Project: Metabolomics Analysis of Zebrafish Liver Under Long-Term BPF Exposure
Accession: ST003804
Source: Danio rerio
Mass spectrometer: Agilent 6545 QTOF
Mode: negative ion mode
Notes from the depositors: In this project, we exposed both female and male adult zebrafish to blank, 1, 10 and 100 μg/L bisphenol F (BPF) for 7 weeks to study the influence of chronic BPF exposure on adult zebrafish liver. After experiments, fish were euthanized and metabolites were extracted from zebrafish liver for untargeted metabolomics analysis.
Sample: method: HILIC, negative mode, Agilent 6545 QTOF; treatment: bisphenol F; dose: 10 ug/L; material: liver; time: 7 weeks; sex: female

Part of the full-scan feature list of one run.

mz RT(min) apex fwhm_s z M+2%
568.3 1.25 8.1e2 5 - -
352.3 1.25 7.1e2 8 - -
381.2 1.25 4.6e2 8 - -
582.3 1.26 2.1e4 4 1 -
584.4 1.26 1.5e4 4 1 -
480.3 1.26 7.8e3 4 1 -
617.3 1.26 1.8e3 5 - -
478.3 1.26 1.7e3 4 - -
599.3 1.26 1.4e3 5 - -
566.3 1.26 1.4e3 4 - -
237.1 1.26 1.4e3 11 - -
602.3 1.26 1.2e3 4 - -
597.3 1.26 1.2e3 4 - -
435.2 1.26 8.2e2 4 - -
556.3 1.28 1.2e5 4 1 2
91.0 1.28 1.2e4 43 1 4
540.3 1.28 5.9e3 4 - -
580.3 1.28 5.4e3 5 - -
103.0 1.28 5.1e3 5 - -
452.3 1.28 5.1e3 4 - -
547.3 1.28 3.1e3 4 - -
409.2 1.28 2.9e3 4 - -
213.1 1.28 9.0e2 4 - -
101.0 1.28 8.8e2 4 - -
75.0 1.28 8.0e2 43 - -
514.3 1.30 2.3e4 4 1 -
242.1 1.30 1.2e3 7 - -
228.0 1.30 1.1e3 3 - -
238.1 1.30 7.7e2 8 - -
125.9 1.30 6.2e2 29 - -
89.0 1.31 7.5e2 6 - -
140.1 1.31 4.5e2 11 - -
84.0 1.33 1.8e3 19 - -
169.1 1.33 1.3e3 9 - -
339.2 1.33 6.4e2 29 - -
184.1 1.33 5.7e2 9 - -
296.1 1.33 4.7e2 4 - -
147.0 1.33 4.3e2 7 - -
215.1 1.35 6.5e2 10 - -
105.9 1.35 5.0e2 18 - -
229.1 1.35 4.6e2 7 - -
485.1 1.35 4.0e2 19 - -
208.9 1.36 5.1e2 19 - -
173.0 1.38 2.1e3 15 - -
214.0 1.38 5.2e2 13 - -
705.3 1.40 3.0e3 12 1 17
560.9 1.48 6.7e2 21 - -
92.0 1.56 4.6e2 7 - -
339.9 1.63 1.6e3 52 - -
87.0 1.63 5.0e2 34 - -
337.9 1.64 4.8e3 42 - -
136.0 1.66 7.1e2 10 - -
840.5 1.68 4.7e2 13 - -
101.0 1.69 8.5e2 7 - -
892.6 1.69 8.1e2 12 1 -
764.5 1.69 4.7e2 10 - -
866.5 1.71 3.9e3 12 1 26
790.5 1.71 9.4e2 12 1 -
762.5 1.71 8.1e2 12 1 -
213.1 1.71 8.0e2 6 - -
818.5 1.71 7.5e2 13 1 -
258.9 1.71 7.5e2 11 - -
883.5 1.71 5.6e2 14 1 -
846.6 1.71 4.6e2 10 - -
820.6 1.73 2.8e3 12 1 -
311.2 1.73 1.7e3 31 - -
297.2 1.73 8.5e2 22 - -
339.2 1.73 7.0e2 9 - -
203.9 1.73 5.3e2 11 - -
834.5 1.73 4.4e2 12 - -
848.6 1.73 4.2e2 9 - -
116.9 1.74 3.4e3 14 - -
199.0 1.74 7.0e2 12 - -
136.0 1.74 6.4e2 5 - -
742.4 1.74 6.0e2 11 - -
850.6 1.74 5.0e2 11 - -
553.3 1.74 4.2e2 8 - -
531.3 1.76 4.4e4 8 1 5
166.1 1.76 8.3e3 12 1 5
183.0 1.76 1.3e3 15 - -
325.2 1.76 1.2e3 31 1 -
239.1 1.76 5.1e2 16 - -
198.0 1.76 4.5e2 7 - -
114.9 1.78 5.5e3 14 - -
242.1 1.78 1.3e3 10 - -
293.2 1.78 7.8e2 19 - -
763.6 1.78 7.7e2 9 - -
529.3 1.78 4.9e2 10 - -
205.9 1.78 4.7e2 11 - -
249.0 1.79 1.1e5 18 1 -
113.0 1.79 1.8e3 14 - -
101.0 1.79 7.8e2 8 - -
97.0 1.79 7.4e2 12 - -
256.2 1.79 5.1e2 35 - -
228.0 1.81 3.4e3 4 - -
238.1 1.81 9.4e2 6 - -
238.1 1.81 5.9e2 10 - -
115.1 1.81 5.2e2 5 - -
582.3 1.83 6.0e3 4 - -
584.4 1.83 4.2e3 4 - -
524.3 1.83 3.7e3 4 - -
237.1 1.83 3.4e3 6 1 -
628.3 1.83 1.6e3 4 - -
514.3 1.84 1.0e5 4 1 4
556.3 1.84 4.9e4 4 1 -
547.3 1.84 1.4e4 4 1 -
480.3 1.84 7.4e3 4 - -
452.3 1.84 5.5e3 4 - -
599.3 1.84 3.5e3 3 - -
540.3 1.84 3.5e3 4 - -
316.3 1.84 3.2e3 3 - -
129.0 1.84 2.6e3 4 - -
101.1 1.84 2.4e3 3 - -
580.3 1.84 2.1e3 3 - -
498.3 1.84 8.7e2 9 - -
99.0 1.84 7.2e2 6 - -
85.0 1.84 4.8e2 13 - -
91.0 1.86 9.9e3 122 1 -
121.0 1.86 7.0e3 4 - -
117.1 1.86 2.1e3 6 - -
275.6 1.86 1.1e3 4 - -
75.0 1.86 6.7e2 118 - -
121.0 1.88 2.0e3 6 - -
157.1 1.88 5.5e2 17 - -
578.3 1.88 4.6e2 5 - -
81.0 1.88 4.3e2 13 - -
134.0 1.89 1.0e3 4 - -
134.0 1.91 1.9e3 6 - -
280.1 1.93 8.7e2 9 - -
556.4 1.94 1.2e3 7 - -
145.0 2.03 2.9e3 9 - -
177.0 2.03 8.0e2 9 - -
234.1 2.03 6.9e2 10 - -
325.2 2.04 8.1e2 39 - -
127.0 2.04 5.0e2 7 - -
498.3 2.06 2.0e3 9 1 -
87.0 2.06 8.8e2 10 - -
143.1 2.06 5.9e2 29 - -
672.3 2.08 5.3e2 8 - -
111.0 2.13 1.1e3 9 - -
87.0 2.13 7.3e2 8 - -
85.0 2.13 4.0e2 25 - -
157.1 2.16 5.0e2 9 - -
83.0 2.18 1.1e3 21 - -
169.1 2.18 6.8e2 37 - -
77.0 2.19 9.0e2 132 - -
560.9 2.19 4.1e2 179 - -
111.0 2.23 2.3e3 7 - -
210.0 2.23 1.0e3 11 - -
330.1 2.23 5.9e2 12 - -
89.0 2.26 4.4e2 15 - -
185.0 2.27 6.8e2 10 - -
106.0 2.27 4.2e2 25 - -
173.0 2.29 2.3e3 37 1 -
103.0 2.29 2.1e3 11 - -
96.0 2.29 7.1e2 140 - -
157.1 2.29 5.8e2 16 - -
208.9 2.29 5.6e2 36 - -
155.0 2.34 5.0e2 38 - -
97.0 2.39 5.0e2 21 - -
87.0 2.41 5.1e2 36 - -
258.9 2.42 5.4e2 40 - -
336.9 2.44 8.2e2 37 - -
115.1 2.44 5.9e2 25 - -
195.0 2.47 7.8e2 8 - -
157.1 2.51 5.4e2 17 - -
273.1 2.57 6.9e2 11 - -
143.1 2.57 4.9e2 17 - -
147.0 2.61 9.4e2 9 - -
236.0 2.62 1.6e3 16 - -
256.2 2.64 4.0e2 25 - -
357.1 2.66 4.4e2 15 - -
272.9 2.71 5.1e2 120 - -
89.0 2.72 4.7e2 21 - -
143.1 2.76 5.4e2 27 - -
93.0 2.79 4.1e2 108 - -
221.0 2.81 1.5e3 14 - -
117.0 2.82 1.2e3 15 - -
266.1 2.82 4.1e2 7 - -
134.0 2.84 2.3e3 12 - -
166.0 2.86 2.9e3 14 - -
89.0 2.87 7.6e2 8 - -
157.1 2.87 5.7e2 15 - -
263.0 2.89 9.2e2 14 - -
343.1 2.90 5.7e2 14 - -
87.0 2.92 6.8e2 36 - -
91.0 2.94 8.7e2 12 - -
97.0 2.94 5.7e2 96 - -
196.0 2.97 1.7e3 5 - -
89.0 3.00 2.2e3 8 - -
157.1 3.02 5.2e2 10 - -
210.0 3.05 3.8e3 17 1 -
101.1 3.05 5.5e2 15 - -
208.9 3.05 4.2e2 52 - -
196.0 3.07 2.9e3 6 - -
115.1 3.07 6.6e2 76 - -
143.1 3.07 5.2e2 14 - -
196.0 3.12 2.7e3 8 1 -
103.0 3.12 8.2e2 19 - -
258.9 3.15 4.5e2 80 - -
325.2 3.17 6.0e2 62 - -
90.0 3.17 5.0e2 18 - -
95.0 3.19 1.3e4 155 - -
111.0 3.19 1.5e3 12 - -
194.9 3.20 1.7e3 78 - -
89.0 3.22 1.4e4 20 - -
219.1 3.24 4.3e2 19 - -
392.1 3.27 7.5e2 20 - -
218.1 3.29 4.1e3 20 - -
375.1 3.30 7.1e2 19 - -
143.1 3.34 5.1e2 17 - -
135.0 3.39 9.4e2 10 - -
101.0 3.39 4.5e2 48 - -
177.0 3.40 9.5e2 20 - -
145.0 3.45 7.9e2 19 - -
169.0 3.47 2.1e3 19 - -
160.1 3.47 7.5e2 24 - -
171.0 3.47 6.9e2 78 - -
87.0 3.47 4.5e2 9 - -
173.0 3.50 1.9e3 74 - -
336.9 3.52 7.4e2 76 - -
166.1 3.55 2.8e3 134 - -
326.0 3.58 8.5e2 21 - -
153.0 3.58 7.0e2 24 - -
143.1 3.58 5.1e2 17 - -
154.0 3.65 7.2e2 27 - -
152.0 3.67 1.7e4 25 - -
87.0 3.68 4.4e2 21 - -
154.9 3.70 4.3e2 66 - -
143.1 3.75 4.9e2 27 - -
344.0 3.78 9.6e2 20 - -
227.0 3.82 2.0e3 20 - -
229.0 3.83 7.6e2 21 - -
85.0 3.83 5.5e2 10 - -
190.0 3.85 4.1e2 26 - -
99.0 3.87 1.9e3 17 - -
173.0 3.87 1.6e3 18 - -
111.0 3.87 7.3e2 16 - -
365.0 3.87 5.2e2 10 - -
347.0 3.87 4.2e2 11 - -
164.1 3.88 1.9e3 15 - -
356.1 3.88 4.4e2 12 - -
91.0 3.90 4.4e3 21 - -
129.0 3.90 2.3e3 19 - -
113.0 3.90 1.0e3 23 - -
147.0 3.90 5.1e2 55 - -
85.0 3.92 5.0e2 6 - -
254.0 3.93 6.0e2 16 - -
317.0 3.93 4.9e2 6 - -
149.0 3.95 8.5e2 28 - -
157.1 3.97 4.6e2 26 - -
178.1 4.05 1.0e4 10 1 -
116.1 4.05 3.9e3 10 - -
169.1 4.05 1.5e3 16 - -
162.1 4.05 1.4e3 11 - -
134.1 4.05 5.0e2 7 - -
384.2 4.12 6.6e2 7 - -
130.1 4.13 6.1e3 10 1 -
267.1 4.13 5.1e3 10 1 -
135.0 4.15 3.7e3 9 - -
126.0 4.15 4.9e2 7 - -
158.1 4.17 1.1e3 11 - -
202.1 4.17 8.3e2 10 - -
264.1 4.17 7.3e2 11 - -
160.1 4.18 1.2e3 11 - -
144.1 4.20 7.0e2 9 - -
204.1 4.20 5.0e2 9 - -
320.1 4.31 1.6e3 13 - -
317.0 4.33 1.7e3 26 - -
256.1 4.40 4.1e2 27 - -
376.9 4.41 7.9e2 20 - -
299.0 4.45 4.6e3 20 1 13
91.0 4.46 2.2e3 21 - -
343.1 4.48 2.0e3 7 1 -
126.0 4.50 1.4e3 21 - -
125.0 4.53 8.9e4 23 1 3
128.0 4.53 7.0e3 7 1 -
80.0 4.53 1.5e3 24 - -
315.0 4.55 2.5e3 5 - -
196.1 4.55 6.8e2 8 - -
144.0 4.56 6.7e2 6 - -
189.0 4.58 9.6e3 7 1 -
179.1 4.58 2.6e3 6 - -
146.0 4.58 1.9e3 7 - -
138.0 4.58 8.5e2 7 - -
187.1 4.60 8.1e2 6 - -
148.0 4.61 1.2e3 5 - -
151.0 4.61 7.5e2 9 - -
150.0 4.61 5.6e2 10 - -
184.1 4.61 4.2e2 4 - -
91.0 4.63 3.7e3 85 - -
169.1 4.63 4.1e2 19 - -
203.1 4.65 1.5e3 8 - -
252.9 4.68 3.8e3 8 1 -
272.9 4.68 2.5e3 8 - -
115.1 4.68 4.8e2 10 - -
80.9 4.70 9.0e3 8 - -
78.9 4.70 7.8e3 8 - -
140.9 4.70 9.4e2 8 - -
142.9 4.70 9.0e2 6 - -
332.9 4.70 6.8e2 8 - -
169.9 4.70 4.0e2 5 - -
254.9 4.71 3.7e3 8 1 -
270.9 4.71 2.8e3 9 - -
330.9 4.71 7.7e2 8 - -
202.1 4.75 5.4e2 11 - -
171.0 4.76 7.2e2 22 - -
366.1 4.76 5.9e2 11 - -
146.1 4.78 1.2e3 4 - -
143.1 4.78 4.0e2 20 - -
173.0 4.80 3.9e3 8 1 9
154.9 4.80 7.3e2 8 - -
153.0 4.80 5.5e2 5 - -
336.9 4.80 5.1e2 9 - -
116.9 4.81 9.4e2 21 - -
320.0 4.81 5.7e2 5 - -
194.9 4.83 1.5e3 53 - -
215.0 4.83 5.6e2 19 - -
171.1 4.88 2.8e3 7 - -
208.9 4.89 6.1e3 13 1 -
346.9 4.89 6.2e2 14 - -
348.9 4.89 5.2e2 15 - -
210.9 4.91 2.7e3 13 - -
286.9 4.91 7.1e2 15 - -
226.0 4.91 4.3e2 13 - -
116.1 4.93 2.3e3 9 - -
173.1 4.93 6.8e2 9 - -
195.8 4.93 6.2e2 7 - -
132.9 4.93 6.0e2 8 - -
131.0 4.93 5.8e2 10 - -
97.0 4.94 1.1e4 8 - -
227.0 4.94 4.8e3 14 1 -
99.0 4.94 4.1e3 8 - -
229.0 4.94 1.7e3 14 - -
134.9 4.94 8.5e2 9 - -
246.1 4.94 8.5e2 10 - -
197.8 4.94 6.5e2 6 - -
134.9 4.94 5.9e2 9 - -
132.0 4.94 5.7e2 6 - -
245.1 4.94 5.5e2 4 - -
175.1 4.96 4.6e2 4 - -
149.0 4.98 9.0e2 10 - -
133.0 4.98 4.4e2 16 - -
114.1 4.99 4.7e3 9 - -
179.1 4.99 1.4e3 11 - -
125.9 4.99 6.2e2 19 - -
212.0 4.99 5.4e2 11 - -
140.1 4.99 4.7e2 33 - -
282.1 5.03 7.4e2 10 - -
123.9 5.03 7.2e2 18 - -
143.1 5.06 4.0e2 13 - -
135.0 5.08 4.3e3 9 - -
129.0 5.08 1.4e3 61 - -
138.0 5.09 1.9e3 9 - -
215.1 5.09 5.2e2 33 - -
115.1 5.09 4.7e2 15 - -
169.1 5.11 3.9e2 26 - -
173.0 5.14 6.1e3 31 - -
336.9 5.14 4.5e2 14 - -
311.1 5.16 4.0e2 15 - -
337.9 5.18 1.4e3 169 - -
310.1 5.18 8.6e2 8 - -
132.0 5.18 7.6e2 10 - -
154.9 5.19 9.8e2 27 - -
339.9 5.19 6.0e2 104 - -
184.1 5.19 5.2e2 74 - -
88.0 5.21 5.1e2 5 - -
131.0 5.21 3.9e2 6 - -
232.9 5.23 7.5e2 25 - -
175.0 5.24 5.2e2 27 - -
173.0 5.29 5.2e3 27 1 -
165.0 5.33 5.2e3 8 - -
180.1 5.34 1.4e3 9 - -
354.0 5.34 6.0e2 8 - -
280.1 5.38 2.1e3 9 1 -
222.1 5.38 4.7e2 6 - -
135.0 5.41 1.5e4 8 1 -
309.0 5.43 7.9e2 9 - -
327.1 5.43 6.5e2 8 - -
239.0 5.43 5.0e2 6 - -
191.1 5.43 3.9e2 7 - -
560.9 5.46 4.4e2 48 - -
95.0 5.47 1.2e4 105 - -
127.1 5.47 1.2e3 6 - -
167.0 5.49 3.7e3 7 - -
102.1 5.49 6.1e2 12 - -
154.0 5.51 6.0e2 10 - -
115.1 5.52 4.7e2 30 - -
377.0 5.54 6.6e2 7 - -
395.1 5.56 2.5e3 15 1 -
402.0 5.56 4.5e2 11 - -
83.0 5.57 8.6e2 77 - -
403.0 5.59 1.8e3 13 1 -
407.1 5.59 9.9e2 8 - -
385.0 5.59 6.3e2 12 - -
429.1 5.59 5.5e2 5 - -
203.1 5.61 2.7e5 11 1 1
415.1 5.61 6.0e3 6 1 -
414.1 5.61 1.4e3 6 - -
99.0 5.62 2.8e3 13 - -
